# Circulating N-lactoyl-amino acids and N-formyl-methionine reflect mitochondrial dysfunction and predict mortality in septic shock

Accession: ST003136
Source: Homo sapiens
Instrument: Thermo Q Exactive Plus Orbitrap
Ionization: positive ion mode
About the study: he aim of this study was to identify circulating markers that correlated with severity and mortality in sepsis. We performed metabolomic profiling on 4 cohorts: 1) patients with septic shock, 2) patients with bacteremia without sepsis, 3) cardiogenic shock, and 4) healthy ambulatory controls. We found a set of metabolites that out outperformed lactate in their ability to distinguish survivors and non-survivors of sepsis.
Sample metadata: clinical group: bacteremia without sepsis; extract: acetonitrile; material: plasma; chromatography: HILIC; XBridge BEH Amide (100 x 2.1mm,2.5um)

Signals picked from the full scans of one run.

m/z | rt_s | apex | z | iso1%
123.079 | 84 | 3.9e8 | - | -
124.087 | 84 | 1.9e8 | 1 | 7
139.074 | 84 | 3.1e6 | - | -
137.095 | 84 | 2.1e6 | - | -
98.071 | 84 | 1.6e6 | - | -
83.050 | 84 | 1.2e6 | - | -
163.133 | 88 | 2.6e7 | - | -
107.070 | 88 | 3.9e6 | - | -
636.358 | 88 | 1.7e6 | 1 | 35
80.049 | 88 | 1.3e6 | - | -
581.239 | 88 | 1.3e6 | - | -
81.070 | 88 | 1.1e6 | - | -
565.333 | 88 | 9.9e5 | 1 | 31
680.384 | 88 | 9.6e5 | 1 | 32
832.584 | 89 | 4.1e6 | 1 | 54
818.604 | 89 | 1.2e6 | 1 | 56
806.569 | 90 | 7.9e7 | 1 | 50
834.599 | 90 | 2.5e7 | 1 | 51
89.617 | 90 | 4.7e6 | - | -
794.604 | 90 | 2.5e6 | 1 | 40
89.728 | 90 | 2.2e6 | - | -
766.573 | 90 | 1.7e6 | 1 | 45
792.589 | 90 | 1.5e6 | 1 | 61
92.731 | 90 | 1.3e6 | - | -
89.841 | 90 | 1.2e6 | - | -
782.568 | 91 | 5.6e7 | 1 | 47
784.583 | 91 | 4.7e7 | 1 | 46
780.553 | 91 | 3.6e7 | 1 | 49
810.599 | 91 | 2.1e7 | 1 | 51
742.574 | 91 | 1.7e6 | 1 | 42
768.589 | 91 | 1.6e6 | 1 | 47
199.096 | 91 | 1.4e6 | 1 | 13
87.062 | 91 | 1.3e6 | - | -
770.604 | 91 | 1.2e6 | 1 | 44
90.065 | 91 | 9.5e5 | - | -
786.600 | 93 | 9.3e7 | 1 | 49
84.283 | 93 | 2.0e7 | - | -
756.553 | 93 | 1.1e7 | 1 | 45
84.395 | 93 | 9.6e6 | - | -
87.398 | 93 | 5.6e6 | - | -
